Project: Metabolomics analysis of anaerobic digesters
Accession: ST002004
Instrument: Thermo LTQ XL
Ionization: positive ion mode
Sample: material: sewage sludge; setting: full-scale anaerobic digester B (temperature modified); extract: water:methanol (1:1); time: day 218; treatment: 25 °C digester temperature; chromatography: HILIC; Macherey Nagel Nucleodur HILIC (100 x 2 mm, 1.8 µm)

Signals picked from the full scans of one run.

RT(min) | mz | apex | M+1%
6.91 | 520.331 | 2.5e4 | 37
6.91 | 111.066 | 1.5e4 | -
6.92 | 322.054 | 4.3e4 | -
6.92 | 165.109 | 4.0e4 | -
6.92 | 358.367 | 2.8e4 | -
6.94 | 112.895 | 1.8e4 | -
6.94 | 256.257 | 1.2e4 | -
6.97 | 246.242 | 8.5e4 | 12
6.97 | 285.102 | 1.6e4 | -
6.97 | 212.118 | 1.4e4 | -
6.98 | 330.336 | 3.9e4 | 20
7.00 | 60.044 | 3.3e5 | -
7.00 | 83.060 | 1.8e4 | -
7.00 | 286.118 | 1.8e4 | -
7.00 | 356.352 | 1.8e4 | -
7.00 | 207.159 | 9.2e3 | -
7.01 | 362.326 | 4.3e4 | -
7.01 | 313.154 | 1.6e4 | -
7.01 | 81.987 | 1.5e4 | -
7.01 | 476.306 | 8.8e3 | -
7.01 | 316.320 | 8.7e3 | -
7.03 | 60.044 | 3.6e5 | -
7.04 | 359.371 | 7.4e3 | -
7.06 | 165.109 | 5.0e4 | -
7.06 | 228.268 | 1.8e4 | -
7.06 | 104.992 | 1.2e4 | -
7.06 | 164.079 | 7.4e3 | -
7.07 | 302.305 | 6.1e4 | -
7.07 | 214.252 | 3.8e4 | -
7.07 | 325.227 | 1.0e4 | -
7.07 | 429.317 | 9.9e3 | -
7.07 | 178.125 | 9.3e3 | -
7.09 | 79.989 | 2.7e5 | -
7.09 | 112.896 | 1.1e4 | -
7.09 | 219.214 | 8.9e3 | -
7.09 | 163.132 | 7.8e3 | -
7.09 | 105.042 | 7.4e3 | -
7.10 | 60.044 | 3.4e5 | -
7.10 | 372.347 | 4.9e4 | 28
7.10 | 370.331 | 3.2e4 | 27
7.10 | 328.321 | 2.5e4 | -
7.10 | 286.108 | 1.4e4 | -
7.10 | 114.091 | 1.2e4 | -
7.10 | 344.167 | 1.0e4 | -
7.10 | 288.116 | 7.6e3 | -
7.11 | 112.050 | 1.1e4 | -
7.11 | 286.122 | 7.5e3 | -
7.13 | 200.237 | 8.0e4 | 10
7.13 | 218.211 | 5.3e4 | -
7.13 | 260.258 | 2.1e4 | -
7.13 | 546.398 | 1.1e4 | -
7.14 | 246.206 | 1.5e5 | -
7.14 | 564.358 | 2.3e4 | -
7.14 | 114.091 | 2.0e4 | -
7.14 | 207.159 | 8.6e3 | -
7.14 | 391.284 | 8.0e3 | -
7.16 | 123.091 | 2.1e5 | 5
7.16 | 325.072 | 1.3e4 | -
7.16 | 56.049 | 7.5e3 | -
7.17 | 79.989 | 2.8e5 | -
7.17 | 186.221 | 5.9e4 | 17
7.17 | 346.306 | 8.5e3 | -
7.17 | 329.324 | 7.8e3 | -
7.19 | 287.116 | 6.7e4 | -
7.20 | 288.253 | 1.4e5 | 20
7.20 | 334.295 | 9.8e4 | 18
7.20 | 165.109 | 8.7e4 | -
7.20 | 302.268 | 3.2e4 | -
7.20 | 258.279 | 2.1e4 | -
7.22 | 60.044 | 4.0e5 | -
7.22 | 81.044 | 9.9e3 | -
7.23 | 230.252 | 2.2e4 | -
7.26 | 326.065 | 9.4e3 | -
7.26 | 114.893 | 8.6e3 | -
7.26 | 82.052 | 8.1e3 | -
7.28 | 204.141 | 1.1e4 | -
7.28 | 397.294 | 8.1e3 | -
7.28 | 197.164 | 7.8e3 | -
7.29 | 739.570 | 1.4e4 | -
7.29 | 194.580 | 1.1e4 | -
7.29 | 326.305 | 8.3e3 | -
7.31 | 164.107 | 3.6e4 | -
7.32 | 74.096 | 5.3e4 | -
7.32 | 608.383 | 2.2e4 | -
7.32 | 96.921 | 1.0e4 | -
7.32 | 267.172 | 7.8e3 | -
7.34 | 202.216 | 1.0e4 | -
7.35 | 66.149 | 1.0e4 | -
7.37 | 165.109 | 8.0e4 | -
7.37 | 191.128 | 1.5e4 | -
7.37 | 463.302 | 1.3e4 | -
7.37 | 415.324 | 8.7e3 | -
7.37 | 146.980 | 7.4e3 | -
7.38 | 144.981 | 2.5e4 | -
7.38 | 629.313 | 1.2e4 | -
7.40 | 130.158 | 2.7e5 | -
7.40 | 325.072 | 1.3e4 | -
7.40 | 438.378 | 8.6e3 | -
7.40 | 56.049 | 7.7e3 | -
7.40 | 468.388 | 7.6e3 | -
